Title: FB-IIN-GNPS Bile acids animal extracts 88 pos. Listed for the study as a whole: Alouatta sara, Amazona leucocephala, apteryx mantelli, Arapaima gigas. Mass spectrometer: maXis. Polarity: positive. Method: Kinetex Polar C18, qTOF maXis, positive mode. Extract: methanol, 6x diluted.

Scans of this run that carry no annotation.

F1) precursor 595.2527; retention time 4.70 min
518.2022, 999; 536.2024, 180; 538.2448, 167
554.2425, 111; 520.1949, 107; 554.2145, 86
519.2062, 84; 464.2840, 68; 555.2457, 61
556.2642, 55; 517.2007, 53; 556.2299, 52
537.2183, 51; 399.0782, 49

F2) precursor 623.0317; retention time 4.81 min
540.0058, 999; 623.0316, 996; 477.9894, 357
558.0158, 350; 475.9941, 226; 393.9712, 197
455.9865, 184; 413.9767, 145; 415.9736, 129
541.0106, 114; 331.9533, 108; 351.9597, 81
289.9448, 60; 457.9825, 57

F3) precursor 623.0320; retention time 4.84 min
623.0316, 999; 540.0063, 962; 477.9896, 355
558.0172, 313; 475.9935, 239; 393.9709, 216
455.9862, 198; 415.9717, 151; 413.9765, 144
541.0078, 107; 331.9537, 94; 351.9598, 76
457.9842, 59; 333.9459, 46

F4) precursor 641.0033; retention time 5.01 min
602.0200, 999; 603.0211, 415; 641.0046, 355
184.0730, 279; 540.5161, 272; 136.0089, 249
150.9892, 246; 280.0516, 236

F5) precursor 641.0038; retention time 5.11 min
602.0235, 999; 641.0079, 349; 603.0280, 297
556.2943, 188; 579.2946, 186; 185.1602, 183
252.9424, 178; 447.2176, 173

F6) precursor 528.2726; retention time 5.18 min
528.2736, 999; 161.1238, 49; 163.1500, 38
203.1401, 35; 292.1354, 35; 482.1518, 34
327.0300, 34

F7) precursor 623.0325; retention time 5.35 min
540.0066, 999; 623.0330, 983; 477.9895, 396
558.0168, 332; 393.9709, 234; 475.9940, 223
455.9861, 191; 413.9768, 160; 415.9720, 139
541.0079, 123; 331.9540, 102; 351.9597, 94
289.9416, 65; 457.9803, 63

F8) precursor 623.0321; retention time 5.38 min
623.0319, 999; 540.0057, 994; 477.9904, 399
558.0165, 385; 475.9933, 258; 393.9699, 209
455.9870, 202; 415.9732, 149; 413.9766, 144
331.9540, 127; 541.0091, 113; 289.9431, 74
351.9593, 68; 457.9829, 67

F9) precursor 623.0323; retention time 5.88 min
540.0060, 999; 623.0328, 977; 477.9890, 380
558.0178, 323; 393.9707, 233; 475.9926, 204
455.9875, 189; 413.9773, 136; 415.9711, 128
331.9533, 121; 541.0076, 109; 351.9577, 69
457.9834, 60; 289.9445, 59

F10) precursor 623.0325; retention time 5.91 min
623.0330, 999; 540.0064, 991; 477.9896, 375
558.0170, 353; 475.9944, 243; 393.9705, 206
455.9874, 203; 415.9709, 139; 541.0094, 137
413.9774, 131; 331.9537, 114; 351.9594, 92
457.9857, 62; 289.9408, 57

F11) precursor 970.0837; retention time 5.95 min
349.0593, 999; 644.0125, 322; 350.0625, 193
645.0200, 97; 367.0691, 58; 104.1077, 57
351.0684, 51; 162.0132, 31; 643.0436, 25
367.1811, 25; 751.2034, 23

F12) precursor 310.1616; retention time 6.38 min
256.0029, 999; 274.0131, 430; 237.9912, 213
252.9528, 190; 270.9669, 175; 184.0735, 165
214.9387, 109; 294.1063, 87; 240.0981, 81
256.9984, 81; 104.1097, 80; 269.9631, 68
181.0210, 50; 190.9620, 47

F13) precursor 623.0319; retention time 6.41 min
623.0325, 999; 540.0060, 963; 477.9892, 383
558.0170, 311; 475.9934, 200; 393.9710, 190
455.9868, 157; 413.9780, 126; 415.9720, 116
331.9537, 106; 541.0093, 95; 351.9602, 69
289.9431, 61; 457.9819, 51

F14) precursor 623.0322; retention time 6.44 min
623.0334, 999; 540.0068, 965; 477.9898, 410
558.0165, 368; 475.9936, 247; 393.9707, 220
455.9866, 191; 413.9774, 168; 415.9742, 134
541.0084, 116; 331.9530, 107; 351.9589, 78
457.9827, 58; 287.9481, 54

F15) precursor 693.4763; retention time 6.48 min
693.4755, 999; 184.0736, 346; 177.1209, 41
557.0106, 40; 349.2768, 34; 602.0258, 33
193.9623, 32; 367.3311, 32

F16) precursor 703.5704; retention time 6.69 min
184.0739, 999; 644.0081, 939; 645.0190, 113
177.1143, 66; 622.9643, 50; 178.0983, 49
229.0766, 45; 579.2857, 44

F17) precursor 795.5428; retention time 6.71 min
795.5457, 999; 184.0710, 144; 711.9246, 107
177.1138, 76; 713.9175, 65; 712.9274, 55
731.9321, 48; 540.0186, 47; 324.2776, 43

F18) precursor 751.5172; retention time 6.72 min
751.5170, 999; 184.0774, 30; 133.0860, 21
731.9256, 19; 148.9740, 17; 729.9238, 17
220.9036, 17; 595.0042, 16

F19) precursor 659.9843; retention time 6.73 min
133.0864, 999; 184.0731, 351; 177.1136, 282
459.2814, 242; 221.1367, 226; 481.2807, 188
460.2944, 139; 618.9682, 127; 199.0300, 119
178.1226, 114; 227.0301, 112; 229.9443, 110

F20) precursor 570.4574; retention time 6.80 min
177.1112, 999; 133.0860, 865; 371.2290, 572
531.2661, 312; 283.1718, 166; 372.2320, 160
221.1401, 159; 239.1483, 134; 509.2789, 95
327.2042, 86; 510.2800, 75; 532.2592, 73
151.1017, 56; 328.1988, 50

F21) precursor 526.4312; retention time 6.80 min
184.0732, 999; 133.0863, 947; 327.2009, 630
177.1125, 458; 375.1717, 339; 239.1503, 219
221.1417, 131; 134.0933, 116; 283.1771, 111
524.3737, 97; 319.1110, 92; 195.1237, 81
125.0021, 71; 430.7084, 70

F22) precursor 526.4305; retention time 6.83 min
184.0736, 999; 133.0866, 392; 104.1068, 225
327.2029, 209; 375.1674, 182; 177.1120, 147
319.1099, 99; 221.1396, 77; 124.9984, 68
283.1787, 66; 431.2334, 45; 376.1721, 43
239.1524, 43; 164.1085, 39

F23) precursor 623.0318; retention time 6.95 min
540.0058, 999; 623.0316, 985; 477.9889, 382
558.0167, 320; 475.9934, 234; 393.9694, 231
455.9873, 191; 413.9767, 144; 415.9716, 141
541.0071, 113; 331.9535, 99; 289.9433, 74
457.9833, 73; 351.9593, 68

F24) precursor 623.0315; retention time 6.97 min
623.0338, 999; 540.0064, 943; 477.9900, 388
558.0168, 333; 393.9711, 236; 475.9940, 193
455.9889, 180; 413.9763, 146; 415.9719, 129
331.9537, 125; 541.0081, 102; 351.9587, 76
457.9859, 59; 289.9439, 54

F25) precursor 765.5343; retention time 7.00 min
765.5324, 999; 184.0739, 137; 622.0250, 72
133.0816, 57; 147.0522, 48; 146.9786, 41
196.8768, 40; 602.0286, 39; 270.2293, 37
139.1129, 35; 185.0755, 35

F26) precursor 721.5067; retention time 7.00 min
721.5079, 999; 184.0738, 95; 286.1810, 33
113.9602, 29; 133.0855, 26; 176.9788, 26
166.0453, 25; 304.1978, 25

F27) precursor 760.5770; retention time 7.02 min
184.0740, 999; 177.1087, 247; 547.3290, 154
133.0883, 107; 760.5729, 104; 622.0492, 65
185.0733, 59; 677.9390, 57; 695.9692, 53
553.9916, 52; 540.0012, 52; 429.0801, 51

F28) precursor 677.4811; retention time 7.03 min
677.4803, 999; 184.0733, 476; 185.0783, 30
124.9991, 17; 186.0762, 13; 209.9596, 10
150.9774, 10; 449.7165, 10

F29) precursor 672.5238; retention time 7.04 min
184.0731, 999; 133.0868, 327; 177.1118, 295
459.2827, 195; 96.0535, 65; 117.0943, 52
266.8839, 50; 158.9851, 48; 466.0873, 48

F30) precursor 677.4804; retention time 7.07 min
677.4796, 999; 184.0731, 818; 185.0824, 59
353.2678, 32; 125.0024, 31; 423.1672, 23
211.0973, 21

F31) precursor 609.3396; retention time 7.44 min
609.3400, 999; 347.1874, 393; 365.1972, 198
348.1883, 130; 329.1838, 101; 311.1712, 81
226.0681, 64; 327.1567, 56; 134.9967, 54
422.9714, 52; 283.2646, 50; 331.2386, 49
382.1041, 48

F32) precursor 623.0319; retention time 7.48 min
540.0059, 999; 623.0318, 966; 558.0153, 344
477.9885, 341; 393.9700, 213; 475.9934, 188
455.9877, 161; 415.9741, 126; 413.9755, 114
331.9527, 106; 541.0073, 100; 351.9603, 97
457.9813, 69; 373.9624, 51

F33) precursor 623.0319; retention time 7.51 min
623.0314, 999; 540.0063, 992; 477.9892, 389
558.0172, 340; 475.9947, 271; 393.9706, 241
455.9869, 229; 413.9761, 153; 541.0089, 139
415.9726, 134; 331.9540, 113; 351.9604, 92
289.9432, 85; 457.9830, 80

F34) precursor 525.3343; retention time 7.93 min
525.3350, 999; 184.0749, 285; 522.5997, 178
523.5907, 123; 282.2842, 54; 254.2446, 51
467.2964, 48; 381.3079, 46; 228.8548, 44
267.2832, 43; 408.9917, 43

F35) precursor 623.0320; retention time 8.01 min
540.0058, 999; 623.0324, 953; 477.9900, 439
558.0168, 326; 475.9921, 235; 393.9710, 218
455.9865, 204; 413.9783, 158; 415.9717, 147
331.9530, 117; 351.9605, 108; 541.0076, 96
457.9856, 74; 289.9438, 69

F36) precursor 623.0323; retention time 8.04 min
540.0062, 999; 623.0316, 865; 477.9900, 359
558.0167, 327; 475.9940, 260; 393.9701, 226
455.9876, 214; 415.9723, 155; 331.9536, 123
413.9756, 118; 541.0054, 99; 351.9594, 89
457.9838, 73; 289.9447, 69

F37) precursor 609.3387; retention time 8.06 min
609.3436, 999; 283.2647, 104; 285.0086, 63
184.8799, 47; 257.0946, 46; 607.3323, 46
95.0121, 46; 308.3098, 46

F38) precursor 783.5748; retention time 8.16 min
184.0730, 999; 393.2987, 922; 413.2664, 662
414.2691, 244; 394.3002, 212; 301.1342, 50
415.2689, 50; 395.3026, 42; 391.3181, 31
109.1010, 25; 281.1671, 24; 194.1246, 23
783.5632, 22; 185.0740, 22

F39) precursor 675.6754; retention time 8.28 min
184.0732, 999; 338.3394, 279; 339.3473, 135
321.3150, 132; 149.1340, 130; 219.2122, 84
124.9981, 79; 185.0805, 77; 303.3051, 75
135.1180, 68; 95.0867, 67; 181.1593, 66
184.1648, 64; 269.2603, 59

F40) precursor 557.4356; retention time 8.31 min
557.4393, 999; 281.2645, 106; 282.2811, 98
284.2940, 59; 311.2867, 52; 298.3180, 46
149.1386, 44; 213.1466, 44; 442.2398, 44

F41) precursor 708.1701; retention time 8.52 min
708.1665, 999; 357.0669, 181; 184.0727, 147
167.0533, 117; 358.0678, 107; 361.0260, 104
355.0699, 93; 360.0335, 93; 287.0020, 92
299.0632, 92; 224.0617, 87; 300.0685, 85
375.0757, 71; 362.0257, 68

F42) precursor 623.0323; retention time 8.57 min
540.0064, 999; 623.0327, 982; 477.9889, 385
558.0170, 322; 393.9696, 253; 475.9944, 248
455.9882, 197; 413.9777, 173; 415.9718, 146
541.0086, 125; 331.9532, 119; 351.9601, 91
457.9853, 68; 289.9434, 54

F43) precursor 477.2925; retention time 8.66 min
253.0424, 999; 309.1049, 596; 365.1707, 277
271.0547, 262; 254.0440, 193; 327.1183, 84
147.1174, 76; 366.1659, 69; 255.0507, 65
310.1136, 60; 307.1055, 59; 227.0160, 40
251.0513, 37; 365.2882, 36

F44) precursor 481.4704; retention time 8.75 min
226.2164, 999; 282.2770, 991; 283.2827, 320
227.2202, 166; 225.2328, 159; 243.2447, 139
299.3069, 133; 281.2952, 80; 198.1828, 55
269.0923, 45; 139.1102, 42; 242.8546, 38
158.9676, 38; 479.2471, 37

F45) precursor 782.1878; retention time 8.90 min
782.1885, 999; 184.0734, 373; 299.0642, 154
356.0720, 142; 357.0692, 135; 355.0712, 134
361.0236, 120; 223.0655, 103; 301.0593, 100
300.0610, 70; 363.0285, 68; 358.0704, 66
375.0786, 62; 431.0885, 62

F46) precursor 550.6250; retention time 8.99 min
550.6281, 999; 494.0210, 106; 282.2771, 95
296.3376, 83; 313.2782, 59; 189.1662, 50
140.0690, 48

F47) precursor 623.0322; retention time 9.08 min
540.0063, 999; 623.0322, 900; 477.9906, 363
558.0161, 314; 475.9931, 239; 393.9705, 212
455.9865, 181; 413.9783, 130; 415.9716, 123
331.9523, 110; 541.0069, 99; 351.9583, 84
457.9846, 63; 289.9438, 58

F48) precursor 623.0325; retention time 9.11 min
623.0321, 999; 540.0063, 972; 477.9903, 360
558.0174, 300; 475.9942, 233; 393.9706, 189
455.9873, 173; 415.9724, 142; 413.9753, 138
541.0110, 111; 331.9543, 100; 351.9591, 79
289.9427, 60; 457.9841, 54

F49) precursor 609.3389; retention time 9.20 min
609.3403, 999; 310.3071, 106; 309.3262, 49
308.2901, 37; 323.2759, 32; 563.5518, 31
125.1357, 29; 223.1135, 29; 607.4152, 29
447.2542, 28; 299.2995, 26; 165.1630, 26
566.9828, 24

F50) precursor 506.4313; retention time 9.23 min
282.2788, 999; 254.2458, 976; 253.2653, 182
226.2192, 176; 299.3056, 150; 281.2908, 137
310.3096, 133; 271.2734, 130; 255.2530, 59
283.2783, 43; 225.2356, 38; 373.2842, 32
246.9305, 27

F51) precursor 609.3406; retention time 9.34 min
609.3430, 999; 310.3088, 149; 324.2879, 56
309.3320, 53; 325.2897, 39; 308.2955, 34
341.3213, 33; 607.4150, 32; 205.1508, 31
264.2663, 28; 327.3354, 28; 235.1381, 27
283.2890, 26

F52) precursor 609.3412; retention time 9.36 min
609.3389, 999; 310.3070, 183; 569.3757, 147
311.3185, 122; 282.2840, 101; 325.2849, 93
341.3204, 92; 324.2974, 71; 570.3874, 58
203.1438, 54; 313.2732, 53; 458.2547, 46
323.3037, 45; 173.0854, 45

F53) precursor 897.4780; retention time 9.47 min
563.2267, 999; 619.2913, 513; 675.3512, 481
415.1736, 365; 564.2256, 360; 676.3591, 245
163.1100, 178; 620.2928, 177; 513.2497, 165
471.2329, 155; 107.0488, 142; 711.2791, 82
205.1225, 81; 621.2976, 72

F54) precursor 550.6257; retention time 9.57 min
550.6259, 999; 494.0012, 106; 282.2799, 91
264.2671, 84; 123.0777, 62; 186.9617, 49
151.9839, 47

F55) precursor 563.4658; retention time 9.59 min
209.1153, 999; 282.2786, 785; 310.3089, 717
237.1118, 585; 210.1216, 182; 311.3169, 159
283.2771, 111; 181.0504, 103; 561.3907, 100
281.2931, 97; 238.1133, 93; 207.1009, 89
153.0553, 88; 299.3049, 79

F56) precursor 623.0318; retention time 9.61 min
623.0320, 999; 540.0060, 977; 477.9896, 366
558.0168, 313; 393.9714, 236; 475.9939, 224
455.9862, 212; 413.9763, 149; 415.9722, 137
541.0078, 120; 351.9598, 87; 331.9532, 82
457.9847, 66; 289.9425, 54

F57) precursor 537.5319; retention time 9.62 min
282.2803, 999; 283.2823, 217; 280.2613, 194
299.3036, 167; 281.2950, 114; 281.2667, 61
175.0135, 56; 297.2911, 32; 279.2772, 31
255.2490, 28; 253.0434, 25; 497.2698, 25
251.0455, 25; 177.0871, 24

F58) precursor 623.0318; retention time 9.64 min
623.0308, 999; 540.0058, 946; 477.9882, 392
558.0183, 315; 475.9920, 247; 393.9700, 228
455.9876, 203; 415.9725, 157; 331.9544, 134
541.0076, 129; 413.9774, 128; 351.9595, 85
457.9813, 78; 289.9441, 62

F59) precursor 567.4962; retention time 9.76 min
282.2797, 999; 567.4938, 890; 310.3087, 672
283.2832, 219; 311.3094, 153; 327.3317, 143
299.3067, 120; 281.2970, 113; 309.3315, 98
328.3149, 78; 191.0169, 72; 565.4780, 66
151.0988, 52; 175.0122, 52

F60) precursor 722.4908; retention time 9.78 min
551.3279, 999; 495.2657, 910; 607.3905, 792
685.4349, 505; 663.4534, 421; 552.3322, 327
608.3952, 310; 496.2693, 261; 664.4579, 180
439.2029, 159; 553.3341, 67; 609.4020, 65
497.2725, 42; 440.2056, 41

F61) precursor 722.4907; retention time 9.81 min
495.2652, 999; 551.3284, 977; 607.3907, 749
685.4354, 483; 552.3318, 335; 663.4526, 324
608.3958, 293; 496.2683, 286; 439.2030, 184
664.4570, 153; 553.3337, 61; 609.3965, 59
440.2063, 57; 497.2733, 42

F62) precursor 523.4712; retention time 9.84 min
523.4703, 999; 393.1812, 53; 133.0858, 46
381.3104, 45; 214.9434, 44; 341.2638, 41
133.9810, 40; 345.2594, 40

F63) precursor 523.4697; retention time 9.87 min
523.4700, 999; 101.1166, 64; 268.2760, 53
425.1249, 49; 137.1328, 48; 458.3243, 48
317.2551, 48; 233.0773, 46; 229.0347, 44
223.0610, 44

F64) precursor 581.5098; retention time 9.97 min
581.5087, 999; 579.4873, 131; 327.3387, 53
296.2598, 50; 95.0853, 49; 137.1272, 47
309.3343, 46; 109.0807, 44; 243.1414, 44
183.0484, 41; 105.0709, 38; 133.0884, 38
300.2236, 38

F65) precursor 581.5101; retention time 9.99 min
581.5124, 999; 579.4900, 170; 94.9451, 68
282.2833, 61; 233.1683, 48; 311.1349, 48

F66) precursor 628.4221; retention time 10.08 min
572.3740, 999; 574.3694, 400; 571.3657, 340
573.3726, 330; 587.3988, 309; 311.0797, 278
530.3231, 274; 588.4099, 273; 589.4058, 231
249.0767, 221; 529.3169, 200; 543.3293, 193
531.3280, 180; 353.1266, 158

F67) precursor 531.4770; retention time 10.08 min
149.0600, 999; 107.0494, 909; 163.1099, 450
219.1727, 241; 515.4478, 226; 203.1404, 177
147.0802, 167; 205.1232, 134; 150.0595, 96
529.4130, 84; 516.4429, 77; 108.0523, 75
131.0013, 58; 165.0964, 57

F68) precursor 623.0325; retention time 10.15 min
623.0315, 999; 540.0056, 995; 477.9899, 395
558.0165, 332; 475.9929, 226; 393.9713, 206
455.9859, 170; 415.9721, 165; 413.9766, 151
541.0079, 117; 331.9546, 92; 351.9609, 81
289.9425, 68; 457.9814, 59

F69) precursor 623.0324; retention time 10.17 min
623.0313, 999; 540.0059, 996; 477.9887, 380
558.0157, 262; 393.9698, 219; 475.9919, 184
415.9723, 157; 331.9530, 157; 455.9858, 148
413.9782, 144; 541.0056, 116; 351.9590, 69
478.9836, 63; 457.9803, 62

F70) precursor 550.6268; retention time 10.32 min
550.6325, 999; 117.9591, 95; 369.1242, 58
97.0998, 51; 189.0228, 49; 325.2656, 49
187.0902, 48; 217.0377, 48; 416.9710, 48
494.0111, 47

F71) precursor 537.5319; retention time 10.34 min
282.2787, 999; 299.3038, 180; 283.2757, 148
281.2946, 142; 284.2888, 57; 284.3278, 40
133.9758, 39; 291.9672, 39; 307.1042, 35
234.9965, 33; 204.9782, 32; 303.0180, 31
408.0514, 31; 313.0144, 30

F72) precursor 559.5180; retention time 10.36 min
559.5132, 999; 557.4417, 73; 191.0326, 44
313.1504, 44; 114.9662, 43; 191.0997, 41

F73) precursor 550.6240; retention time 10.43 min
550.6265, 999; 133.9794, 119; 268.2977, 64
133.0670, 59; 255.1131, 57; 494.0085, 57
263.0323, 52; 291.1736, 52; 137.1307, 51
283.2618, 51; 266.1527, 51; 299.3459, 51

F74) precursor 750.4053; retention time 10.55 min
709.3792, 999; 710.3833, 553; 711.3820, 547
712.3826, 194; 693.3531, 26; 694.3544, 21
713.3854, 21

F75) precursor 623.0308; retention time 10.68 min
540.0052, 999; 623.0306, 934; 477.9911, 417
558.0172, 360; 475.9940, 274; 393.9693, 179
455.9829, 171; 415.9738, 147; 331.9549, 147
289.9432, 104; 413.9770, 98; 541.0121, 84
287.9469, 75; 351.9614, 75

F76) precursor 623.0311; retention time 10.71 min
623.0360, 999; 540.0065, 935; 558.0187, 320
393.9696, 280; 477.9908, 276; 413.9754, 234
475.9954, 202; 455.9854, 175; 351.9606, 161
289.9453, 136; 331.9541, 125; 541.0073, 99
621.4177, 96; 415.9753, 94

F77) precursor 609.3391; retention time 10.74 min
609.3407, 999; 607.5322, 229; 282.2793, 55
280.9545, 54; 119.0536, 53; 607.4868, 50
439.1456, 49; 139.9888, 48; 142.9890, 48
607.3133, 48; 268.2374, 47; 123.0826, 46

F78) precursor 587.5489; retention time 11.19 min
587.5493, 999; 164.9577, 47; 401.2740, 41
275.0440, 39; 517.3171, 39; 117.9558, 38
585.4736, 37

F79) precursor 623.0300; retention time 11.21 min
540.0076, 999; 623.0322, 765; 477.9890, 359
558.0172, 239; 475.9948, 209; 455.9861, 181
351.9622, 168; 331.9557, 159; 393.9679, 140
413.9749, 135; 541.0189, 124; 287.9458, 117
621.4177, 104; 289.9454, 102

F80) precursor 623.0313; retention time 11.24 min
540.0067, 999; 623.0310, 740; 477.9919, 378
558.0134, 266; 393.9688, 216; 455.9853, 192
475.9865, 164; 331.9528, 158; 415.9717, 155
413.9727, 134; 289.9389, 126; 621.4177, 106
541.0057, 98; 351.9618, 97

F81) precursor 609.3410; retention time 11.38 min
609.3406, 999; 311.1490, 90; 245.0304, 84
607.3183, 77; 211.0970, 72; 181.0625, 67
606.4303, 61; 151.9436, 61; 343.2341, 61
283.8685, 59; 233.0753, 56; 382.9719, 56
187.0443, 56; 262.9078, 55

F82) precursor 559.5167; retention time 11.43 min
559.5138, 999; 557.4130, 96; 557.5376, 60
230.9729, 59; 357.1414, 56; 153.0796, 54

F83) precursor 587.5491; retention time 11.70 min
587.5483, 999; 259.9544, 58; 585.3747, 49

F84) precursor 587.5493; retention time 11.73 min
587.5492, 999; 558.0181, 63; 365.2142, 53
393.0189, 49; 553.2056, 49; 547.0239, 48

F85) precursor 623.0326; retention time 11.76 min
623.0305, 999; 540.0083, 938; 477.9919, 397
558.0179, 357; 413.9753, 235; 475.9908, 213
331.9543, 142; 541.0137, 130; 393.9679, 128
621.4203, 112; 353.9597, 95; 415.9862, 89
416.9669, 85; 267.9450, 84

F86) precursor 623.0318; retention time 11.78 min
623.0317, 999; 540.0058, 995; 477.9866, 326
475.9905, 307; 393.9672, 280; 558.0193, 231
455.9841, 197; 621.4137, 155; 351.9606, 128
395.9694, 120; 290.9238, 113; 413.9717, 103
541.0079, 103; 352.9508, 99

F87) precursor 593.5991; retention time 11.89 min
310.3120, 999; 309.3225, 226; 311.3094, 207
327.3299, 81; 299.3126, 64; 235.9674, 50
157.0297, 50; 282.2789, 50

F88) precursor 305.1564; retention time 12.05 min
305.1556, 999; 212.2356, 58; 218.0809, 31
303.1356, 29; 213.2395, 26

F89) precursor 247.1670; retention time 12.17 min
124.0878, 999; 148.0867, 312; 107.0613, 201
165.1167, 197; 125.0920, 130; 189.1145, 125
160.0842, 67; 206.1325, 67; 146.0778, 64
187.0950, 62; 203.1187, 60; 202.1364, 52
131.0644, 50

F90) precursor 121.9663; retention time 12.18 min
107.0634, 999; 108.0732, 562; 121.9640, 401

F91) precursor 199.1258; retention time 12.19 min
181.1150, 999; 169.0785, 328; 182.1172, 107
154.0536, 72; 153.0476, 60; 150.9774, 59
170.0744, 57; 148.9796, 53; 156.1750, 46
138.0647, 41; 169.0423, 36; 132.9595, 32
183.1126, 31; 153.0838, 29
